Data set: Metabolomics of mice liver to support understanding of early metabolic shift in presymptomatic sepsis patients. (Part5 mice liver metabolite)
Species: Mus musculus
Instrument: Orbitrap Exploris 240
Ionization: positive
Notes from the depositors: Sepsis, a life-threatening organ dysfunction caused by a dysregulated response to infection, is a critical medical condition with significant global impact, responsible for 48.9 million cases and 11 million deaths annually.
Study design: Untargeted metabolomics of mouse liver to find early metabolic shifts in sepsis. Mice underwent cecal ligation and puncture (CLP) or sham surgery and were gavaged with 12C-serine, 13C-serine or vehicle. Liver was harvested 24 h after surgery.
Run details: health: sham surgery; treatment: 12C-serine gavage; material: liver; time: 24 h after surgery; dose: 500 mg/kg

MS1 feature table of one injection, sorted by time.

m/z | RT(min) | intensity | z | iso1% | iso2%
473.345 | 9.41 | 2.7e5 | - | - | -
887.671 | 9.41 | 2.1e5 | - | - | -
407.294 | 9.41 | 1.6e5 | - | - | -
405.285 | 9.42 | 7.0e5 | - | - | -
267.268 | 9.42 | 2.6e5 | - | - | -
288.217 | 9.42 | 2.1e5 | - | - | -
443.241 | 9.42 | 1.5e5 | - | - | -
271.190 | 9.43 | 4.2e5 | - | - | -
383.304 | 9.43 | 4.0e5 | - | - | -
719.446 | 9.43 | 2.9e5 | 2 | 85 | -
402.339 | 9.43 | 2.6e5 | - | - | -
293.173 | 9.43 | 2.4e5 | - | - | -
741.460 | 9.43 | 1.8e5 | 2 | 91 | -
349.181 | 9.43 | 1.5e5 | - | - | -
397.272 | 9.44 | 1.3e6 | 1 | 24 | -
344.227 | 9.44 | 3.9e5 | - | - | -
697.432 | 9.44 | 3.8e5 | 2 | 93 | -
308.280 | 9.44 | 1.5e5 | - | - | -
282.279 | 9.44 | 1.5e5 | - | - | -
335.279 | 9.44 | 1.4e5 | - | - | -
371.327 | 9.45 | 1.1e6 | 1 | 22 | -
518.324 | 9.45 | 7.3e5 | 1 | 33 | -
675.419 | 9.45 | 6.5e5 | 2 | 71 | -
390.358 | 9.45 | 3.6e5 | - | - | -
654.409 | 9.45 | 2.7e5 | - | - | -
615.456 | 9.45 | 2.3e5 | 2 | 74 | -
393.309 | 9.45 | 2.3e5 | - | - | -
364.227 | 9.45 | 2.2e5 | - | - | -
746.406 | 9.45 | 1.5e5 | - | - | -
352.306 | 9.45 | 1.3e5 | - | - | -
601.440 | 9.47 | 1.9e5 | - | - | -
209.190 | 9.47 | 1.5e5 | - | - | -
653.406 | 9.48 | 8.7e5 | 2 | 78 | -
592.373 | 9.49 | 1.3e6 | 1 | 32 | -
631.393 | 9.49 | 1.1e6 | 2 | 68 | -
609.380 | 9.51 | 1.5e6 | 2 | 73 | -
485.811 | 9.51 | 1.1e6 | - | - | -
503.822 | 9.51 | 5.9e5 | - | - | -
294.920 | 9.51 | 3.6e5 | - | - | -
746.561 | 9.51 | 2.0e5 | - | - | -
787.872 | 9.51 | 1.4e5 | - | - | -
258.243 | 9.52 | 9.3e5 | 1 | 17 | -
660.489 | 9.52 | 1.9e5 | - | - | -
556.442 | 9.53 | 1.5e6 | 1 | 29 | -
636.399 | 9.53 | 1.0e6 | 1 | 36 | -
616.462 | 9.53 | 2.6e5 | - | - | -
709.234 | 9.53 | 1.8e5 | - | - | -
329.160 | 9.54 | 7.4e5 | - | - | -
572.437 | 9.54 | 2.6e5 | - | - | -
361.222 | 9.54 | 2.1e5 | - | - | -
425.215 | 9.55 | 1.1e6 | 1 | 21 | -
107.070 | 9.55 | 9.4e5 | - | - | -
528.411 | 9.55 | 2.7e5 | - | - | -
269.209 | 9.55 | 2.7e5 | - | - | -
280.225 | 9.55 | 2.4e5 | - | - | -
264.253 | 9.55 | 2.4e5 | - | - | -
484.385 | 9.56 | 3.1e5 | - | - | -
433.776 | 9.56 | 1.9e5 | 2 | 65 | -
282.279 | 9.56 | 1.4e5 | - | - | -
680.426 | 9.57 | 8.3e5 | 1 | 35 | -
600.468 | 9.57 | 6.7e5 | 1 | 27 | -
308.280 | 9.57 | 4.5e5 | - | - | -
396.332 | 9.57 | 4.5e5 | - | - | -
352.306 | 9.57 | 4.1e5 | - | - | -
440.358 | 9.57 | 3.7e5 | - | - | -
279.232 | 9.57 | 1.4e5 | - | - | -
291.253 | 9.59 | 1.2e6 | 1 | 14 | -
494.324 | 9.59 | 1.0e6 | 1 | 33 | -
335.279 | 9.59 | 4.6e5 | - | - | -
408.253 | 9.59 | 1.5e5 | - | - | -
297.242 | 9.59 | 1.3e5 | - | - | -
284.331 | 9.60 | 7.3e5 | 1 | 18 | -
936.569 | 9.60 | 5.0e5 | 1 | 55 | -
330.337 | 9.61 | 5.8e5 | - | - | -
724.452 | 9.61 | 4.5e5 | - | - | -
644.495 | 9.61 | 2.4e5 | - | - | -
253.216 | 9.61 | 1.9e5 | - | - | -
455.288 | 9.62 | 1.0e6 | 2 | 51 | -
892.543 | 9.62 | 7.2e5 | 1 | 57 | 18
341.172 | 9.62 | 2.8e5 | - | - | -
298.274 | 9.62 | 1.5e5 | - | - | -
848.516 | 9.63 | 1.1e6 | 1 | 50 | 18
433.274 | 9.63 | 3.9e5 | - | - | -
250.178 | 9.63 | 2.5e5 | - | - | -
241.216 | 9.63 | 2.0e5 | - | - | -
320.243 | 9.64 | 1.9e5 | - | - | -
294.920 | 9.64 | 1.6e5 | - | - | -
804.490 | 9.65 | 1.3e6 | 1 | 48 | 15
593.443 | 9.65 | 2.7e5 | - | - | -
452.280 | 9.65 | 1.8e5 | - | - | -
768.478 | 9.65 | 1.8e5 | - | - | -
579.427 | 9.65 | 1.7e5 | - | - | -
422.311 | 9.66 | 1.2e6 | 1 | 21 | -
405.285 | 9.66 | 9.0e5 | 1 | 23 | -
375.290 | 9.66 | 4.9e5 | - | - | -
387.274 | 9.66 | 1.9e5 | - | - | -
115.037 | 9.66 | 1.4e5 | - | - | -
760.464 | 9.67 | 1.4e6 | 1 | 44 | 17
397.304 | 9.67 | 3.0e5 | 2 | 62 | -
716.437 | 9.68 | 1.3e6 | 1 | 44 | 10
